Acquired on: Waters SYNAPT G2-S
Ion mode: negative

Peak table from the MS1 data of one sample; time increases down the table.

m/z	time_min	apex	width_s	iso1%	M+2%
310.969	0.97	2.4e2	4	-	-
322.894	0.99	2.7e3	9	7	-
173.093	0.99	2.3e3	5	-	-
306.921	0.99	2.1e3	7	-	-
219.992	0.99	1.5e3	4	-	-
216.099	0.99	1.4e3	4	-	-
284.938	0.99	1.2e3	8	-	-
477.090	0.99	1.0e3	5	-	-
206.997	0.99	1.0e3	8	-	-
331.067	0.99	7.8e2	11	-	-
424.974	0.99	5.4e2	4	-	-
131.083	0.99	5.0e2	6	-	-
435.078	0.99	3.9e2	4	-	-
611.045	1.00	4.0e3	4	-	-
419.120	1.00	1.7e3	4	14	-
368.059	1.00	1.0e3	6	-	-
305.052	1.00	8.4e2	4	-	-
184.985	1.00	5.9e2	5	-	-
292.050	1.00	4.0e2	16	-	-
144.066	1.02	4.3e3	4	-	-
150.042	1.02	3.1e3	4	-	-
470.094	1.02	2.7e3	3	-	-
102.056	1.02	2.1e3	6	-	-
187.072	1.02	1.5e3	7	16	-
151.041	1.02	1.4e3	6	-	-
246.062	1.02	1.3e3	5	-	-
321.084	1.02	1.1e3	8	-	-
103.040	1.02	9.2e2	3	-	-
146.045	1.02	7.5e2	10	-	-
497.097	1.02	6.2e2	8	-	-
126.056	1.02	6.0e2	5	-	-
100.076	1.02	5.9e2	4	-	-
258.061	1.02	5.0e2	12	-	-
329.049	1.02	4.9e2	8	-	-
142.051	1.04	3.5e3	4	-	-
455.087	1.04	2.7e3	4	-	-
524.115	1.04	2.6e3	3	-	-
100.040	1.04	2.3e3	3	-	-
243.062	1.04	1.9e3	4	-	-
293.034	1.04	1.5e3	4	-	-
186.041	1.04	1.3e3	4	-	-
324.076	1.04	1.3e3	5	-	-
181.012	1.04	1.1e3	7	-	-
177.040	1.04	1.0e3	4	-	-
259.047	1.04	8.6e2	3	-	-
238.039	1.04	6.6e2	6	-	-
383.120	1.04	6.4e2	3	-	-
689.098	1.04	5.0e2	6	-	-
189.040	1.05	4.2e3	4	-	-
236.971	1.05	2.6e3	5	-	-
342.120	1.05	2.3e3	3	-	-
133.050	1.05	1.3e3	4	-	-
382.137	1.05	1.0e3	4	-	-
254.068	1.05	1.0e3	8	-	-
202.072	1.05	8.0e2	4	-	-
470.130	1.05	3.4e2	5	-	-
515.127	1.05	2.4e2	11	-	-
160.061	1.07	2.5e3	3	-	-
168.981	1.07	1.3e3	8	-	-
172.061	1.07	8.9e2	9	-	-
551.164	1.07	7.1e2	8	-	-
150.970	1.07	4.5e2	5	-	-
322.053	1.07	2.9e2	8	-	-
282.006	1.09	3.7e3	5	14	-
279.072	1.09	2.1e3	4	-	-
131.035	1.09	1.3e3	5	-	-
303.085	1.09	9.8e2	3	-	-
201.088	1.09	9.5e2	5	-	-
234.991	1.09	9.1e2	8	-	-
230.067	1.09	8.6e2	4	-	-
295.061	1.09	8.3e2	4	-	-
497.113	1.09	8.3e2	6	-	-
253.039	1.09	7.1e2	7	-	-
373.039	1.09	5.3e2	15	-	-
581.174	1.11	3.6e3	5	34	-
257.078	1.11	2.1e3	6	-	-
289.057	1.11	1.9e3	5	-	-
217.976	1.11	1.7e3	5	-	-
173.987	1.11	1.7e3	7	-	-
257.028	1.11	1.0e3	4	-	-
251.115	1.11	1.0e3	4	-	-
310.096	1.11	9.6e2	4	-	-
128.072	1.11	7.9e2	8	-	-
396.055	1.11	7.4e2	6	-	-
239.067	1.11	6.8e2	7	-	-
193.036	1.11	6.8e2	11	-	-
207.015	1.11	3.3e2	17	-	-
344.041	1.13	2.9e3	5	-	-
305.053	1.13	2.4e3	6	-	-
190.966	1.13	1.5e3	6	-	-
295.103	1.13	1.4e3	6	-	-
103.040	1.13	1.4e3	5	-	-
186.041	1.13	1.3e3	5	-	-
225.052	1.13	1.2e3	6	-	-
188.986	1.13	1.0e3	13	-	-
135.030	1.13	8.1e2	8	-	-
286.105	1.13	7.1e2	6	-	-
282.065	1.13	5.2e2	4	-	-
312.072	1.13	4.4e2	7	-	-
138.020	1.13	3.6e2	7	-	-
504.171	1.13	3.0e2	8	-	-
246.098	1.13	2.7e2	6	-	-
100.040	1.15	2.1e3	4	-	-
357.086	1.15	1.8e3	5	-	-
217.036	1.15	1.8e3	6	-	-
262.040	1.15	1.7e3	5	-	-
300.072	1.15	1.6e3	5	-	-
134.047	1.15	1.6e3	6	-	-
188.003	1.15	1.3e3	6	-	-
286.003	1.15	1.2e3	8	-	-
199.025	1.15	9.1e2	6	-	-
155.035	1.15	7.7e2	8	-	-
232.082	1.15	7.1e2	5	-	-
140.072	1.15	6.0e2	4	-	-
302.089	1.17	3.8e3	4	-	-
206.997	1.17	3.3e3	4	-	-
130.051	1.17	2.2e3	8	-	-
218.049	1.17	1.6e3	6	-	-
222.044	1.17	1.0e3	6	-	-
232.047	1.17	9.4e2	5	-	-
608.186	1.17	4.5e2	4	-	-
127.040	1.17	4.2e2	6	-	-
228.053	1.17	4.2e2	7	-	-
151.984	1.17	4.1e2	9	-	-
323.097	1.17	3.4e2	10	-	-
121.029	1.17	3.3e2	7	-	-
361.114	1.17	3.2e2	4	-	-
314.019	1.17	2.9e2	7	-	-
216.088	1.17	2.6e2	11	-	-
145.050	1.17	2.6e2	11	-	-
346.057	1.19	2.2e3	5	-	-
156.066	1.19	1.6e3	7	-	-
299.926	1.19	6.3e2	3	-	-
176.936	1.19	5.3e2	8	-	-
196.985	1.19	5.2e2	5	-	-
152.035	1.19	4.6e2	8	-	-
197.046	1.19	4.1e2	8	-	-
367.028	1.19	3.5e2	18	-	-
309.021	1.19	2.7e2	15	-	-
138.055	1.19	2.5e2	11	-	-
284.989	1.19	2.2e2	10	-	-
560.958	1.19	2.2e2	5	-	-
218.067	1.20	4.3e3	4	-	-
260.024	1.20	4.0e3	4	-	-
402.996	1.20	3.7e3	4	-	-
418.969	1.20	3.7e3	4	-	-
493.084	1.20	3.3e3	4	-	-
170.046	1.20	2.0e3	4	-	-
227.103	1.20	1.3e3	6	-	-
329.052	1.20	1.2e3	4	-	-
187.025	1.20	1.2e3	5	-	-
272.078	1.20	1.1e3	4	-	-
543.917	1.20	7.8e2	9	-	-
218.013	1.20	7.1e2	4	-	-
528.959	1.20	7.0e2	4	-	-
279.019	1.20	6.7e2	7	-	-
629.057	1.20	6.5e2	4	-	-
244.083	1.20	3.3e2	15	-	-
289.056	1.22	4.0e3	4	-	-
226.988	1.22	2.6e3	8	-	-
158.925	1.22	2.3e3	8	-	-
491.006	1.22	1.7e3	6	-	-
622.193	1.22	9.7e2	4	-	-
317.089	1.22	8.5e2	3	-	-
304.104	1.22	7.1e2	11	-	-
341.109	1.22	6.9e2	6	-	-
126.056	1.22	6.0e2	4	-	-
551.065	1.22	5.4e2	7	-	-
266.981	1.22	4.9e2	9	-	-
162.023	1.24	3.7e3	7	7	-
308.081	1.24	3.4e3	6	20	-
222.992	1.24	2.6e3	6	-	-
170.082	1.24	1.3e3	3	-	-
757.131	1.24	1.3e3	4	-	-
223.109	1.24	1.3e3	4	-	-
204.087	1.24	9.3e2	7	-	-
230.067	1.24	8.7e2	6	-	-
260.078	1.24	5.8e2	16	-	-
290.089	1.24	5.3e2	5	-	-
203.020	1.24	4.1e2	7	-	-
342.967	1.24	2.7e2	4	-	-
320.936	1.25	4.2e3	8	10	12
336.910	1.25	4.0e3	9	8	11
165.022	1.25	3.8e3	4	-	-
167.035	1.25	2.8e3	4	-	-
184.061	1.25	2.7e3	6	-	-
217.989	1.25	2.5e3	7	-	-
148.973	1.25	2.0e3	4	-	-
362.050	1.25	1.6e3	3	-	-
298.954	1.25	1.3e3	8	-	-
191.056	1.25	1.3e3	3	-	-
123.009	1.25	9.3e2	4	-	-
263.043	1.25	8.5e2	5	-	-
389.109	1.25	7.1e2	4	-	-
202.966	1.25	6.6e2	6	-	-
271.009	1.25	6.2e2	6	-	-
233.064	1.25	6.0e2	5	-	-
212.057	1.25	4.9e2	5	-	-
203.974	1.25	4.2e2	7	-	-
173.045	1.25	3.7e2	19	-	-
